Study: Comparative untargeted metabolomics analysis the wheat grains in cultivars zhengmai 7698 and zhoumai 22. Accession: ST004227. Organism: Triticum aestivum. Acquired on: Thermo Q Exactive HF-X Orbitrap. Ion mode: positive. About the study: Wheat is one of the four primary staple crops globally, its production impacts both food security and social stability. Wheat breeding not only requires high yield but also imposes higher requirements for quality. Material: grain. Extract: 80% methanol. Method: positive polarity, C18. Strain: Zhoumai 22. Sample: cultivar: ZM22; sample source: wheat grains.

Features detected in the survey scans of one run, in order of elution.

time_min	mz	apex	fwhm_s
6.03	221.1149	6.7e6	6
6.03	795.3387	4.1e6	8
6.03	415.2445	4.0e6	7
6.04	225.1098	1.1e7	4
6.04	191.1042	9.0e6	4
6.04	637.3170	8.5e6	5
6.04	461.1781	5.4e6	7
6.04	539.3206	3.9e6	5
6.05	307.2631	1.4e7	27
6.05	377.2298	1.3e7	12
6.05	557.3313	1.1e7	6
6.05	313.1620	6.3e6	4
6.05	337.2370	4.4e6	41
6.05	331.1151	1.8e7	4
6.05	627.2986	7.3e6	19
6.05	207.1355	6.1e6	6
6.05	635.3011	5.9e6	5
6.05	393.1884	5.9e6	5
6.05	341.0996	5.3e6	4
6.05	365.2304	4.4e6	27
6.05	391.2089	4.4e6	36
6.05	477.2095	4.3e6	7
6.06	325.1047	1.5e7	4
6.06	369.1310	4.1e6	5
6.07	291.2682	1.5e7	8
6.08	347.1464	1.6e7	5
6.08	350.2536	7.6e6	5
6.08	396.2720	5.2e6	6
6.08	279.1568	4.9e6	40
6.08	267.1212	4.6e6	5
6.08	329.1934	3.8e6	5
6.09	363.1777	2.8e7	5
6.09	429.2170	2.7e7	5
6.09	757.3615	1.8e7	7
6.09	289.2526	1.1e7	20
6.09	421.2196	9.3e6	14
6.09	315.1202	6.9e6	5
6.09	510.2673	5.3e6	4
6.10	252.1571	2.5e7	4
6.10	195.0992	1.4e7	4
